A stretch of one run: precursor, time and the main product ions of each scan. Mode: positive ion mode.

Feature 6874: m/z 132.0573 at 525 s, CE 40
87.0553 5
90.0548 100
114.0660 3

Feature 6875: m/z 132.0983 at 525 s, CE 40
87.0552 4
90.0548 100
114.0659 3

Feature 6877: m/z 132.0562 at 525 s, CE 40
87.0552 4
90.0548 100
114.0661 3

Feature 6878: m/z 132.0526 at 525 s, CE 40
87.0552 4
90.0548 100
114.0660 3

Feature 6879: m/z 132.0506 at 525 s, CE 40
87.0552 4
90.0548 100
114.0662 3

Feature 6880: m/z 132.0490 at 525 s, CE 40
87.0552 4
90.0548 100
114.0660 3

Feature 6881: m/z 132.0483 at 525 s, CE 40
87.0551 4
90.0548 100
114.0660 2

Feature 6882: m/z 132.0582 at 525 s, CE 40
87.0552 4
90.0548 100
114.0661 3

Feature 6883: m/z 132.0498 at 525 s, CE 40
87.0552 4
90.0548 100
114.0661 3

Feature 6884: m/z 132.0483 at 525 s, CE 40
87.0552 4
90.0548 100
114.0660 3

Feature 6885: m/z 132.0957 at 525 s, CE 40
87.0552 4
90.0548 100
114.0661 3

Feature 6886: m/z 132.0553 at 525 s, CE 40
87.0552 5
90.0548 100
114.0660 3

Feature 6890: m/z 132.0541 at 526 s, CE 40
87.0552 4
90.0548 100
114.0663 3

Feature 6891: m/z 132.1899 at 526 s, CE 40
87.0552 4
90.0548 100
114.0660 3

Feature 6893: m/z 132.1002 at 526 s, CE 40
87.0552 4
90.0548 100
114.0662 3

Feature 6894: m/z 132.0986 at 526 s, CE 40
87.0552 5
90.0548 100
114.0662 3

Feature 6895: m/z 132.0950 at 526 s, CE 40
87.0552 4
90.0548 100
114.0660 3

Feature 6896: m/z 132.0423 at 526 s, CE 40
87.0552 4
90.0549 100
114.0661 3

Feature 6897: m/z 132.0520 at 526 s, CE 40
87.0552 4
90.0549 100
114.0659 3

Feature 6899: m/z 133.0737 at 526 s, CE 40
87.0745 3
88.0584 3
90.0548 61
91.0580 100
115.0695 4

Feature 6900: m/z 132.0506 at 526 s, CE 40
87.0551 4
90.0548 100
114.0660 3

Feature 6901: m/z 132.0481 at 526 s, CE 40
87.0552 4
90.0548 100
114.0660 3

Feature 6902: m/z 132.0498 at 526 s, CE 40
87.0552 4
90.0548 100
114.0662 3

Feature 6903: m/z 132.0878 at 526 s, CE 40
87.0552 4
90.0548 100
114.0661 3

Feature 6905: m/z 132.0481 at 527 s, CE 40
87.0552 5
90.0549 100
114.0661 4

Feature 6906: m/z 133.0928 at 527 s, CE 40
88.0586 4
90.0549 54
91.0581 100
115.0697 4
116.0535 2

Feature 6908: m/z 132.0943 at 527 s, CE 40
87.0552 5
90.0548 100
114.0660 3

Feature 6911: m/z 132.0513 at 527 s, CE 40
87.0552 4
90.0549 100
114.0661 3

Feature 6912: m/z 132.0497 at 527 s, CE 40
87.0552 4
90.0548 100
114.0661 3

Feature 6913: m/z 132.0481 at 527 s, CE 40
87.0552 4
90.0549 100
114.0660 3

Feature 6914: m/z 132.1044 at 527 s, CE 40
87.0551 4
90.0548 100
114.0661 3

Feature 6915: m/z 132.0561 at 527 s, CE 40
87.0551 4
90.0548 100
114.0660 3

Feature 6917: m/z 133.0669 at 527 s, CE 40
88.0588 3
90.0549 55
91.0581 100
115.0699 3
116.0539 3

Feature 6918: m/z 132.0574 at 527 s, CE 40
87.0552 4
90.0548 100
114.0660 3

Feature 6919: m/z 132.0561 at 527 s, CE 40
87.0552 4
90.0548 100
114.0660 3

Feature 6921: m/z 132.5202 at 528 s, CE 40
87.0552 5
90.0549 100
114.0662 2

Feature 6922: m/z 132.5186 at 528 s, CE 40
87.0552 4
90.0549 100
114.0660 3

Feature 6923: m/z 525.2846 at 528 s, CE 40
50.0589 5
90.0549 11
132.0767 100
263.1452 17

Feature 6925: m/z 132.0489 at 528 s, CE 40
87.0553 5
90.0549 100
114.0661 3

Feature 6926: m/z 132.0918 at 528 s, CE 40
87.0552 5
90.0548 100
114.0661 3

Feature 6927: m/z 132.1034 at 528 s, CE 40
87.0551 4
90.0548 100
114.0661 3

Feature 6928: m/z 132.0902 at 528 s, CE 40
87.0552 4
90.0548 100
114.0660 3

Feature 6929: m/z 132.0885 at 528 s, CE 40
87.0552 4
90.0548 100
114.0661 3

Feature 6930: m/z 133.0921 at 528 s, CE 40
88.0583 3
90.0548 51
91.0581 100
115.0697 3

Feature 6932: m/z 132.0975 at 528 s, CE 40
87.0551 5
90.0549 100
114.0660 3

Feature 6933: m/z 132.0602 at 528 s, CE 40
87.0552 4
90.0548 100
114.0661 3

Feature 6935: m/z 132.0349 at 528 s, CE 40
87.0552 4
90.0549 100
114.0660 3

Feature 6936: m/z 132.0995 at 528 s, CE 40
87.0551 4
90.0548 100
114.0660 3

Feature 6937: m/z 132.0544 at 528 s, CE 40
87.0552 4
90.0548 100
114.0659 3

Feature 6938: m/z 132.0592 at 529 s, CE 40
87.0552 4
90.0548 100
114.0660 3

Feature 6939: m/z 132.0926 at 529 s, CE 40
87.0552 4
90.0548 100
114.0661 3

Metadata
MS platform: Thermo Q Exactive HF-X Orbitrap
Method: data-dependent MS/MS, positive mode
Run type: pooled QC
This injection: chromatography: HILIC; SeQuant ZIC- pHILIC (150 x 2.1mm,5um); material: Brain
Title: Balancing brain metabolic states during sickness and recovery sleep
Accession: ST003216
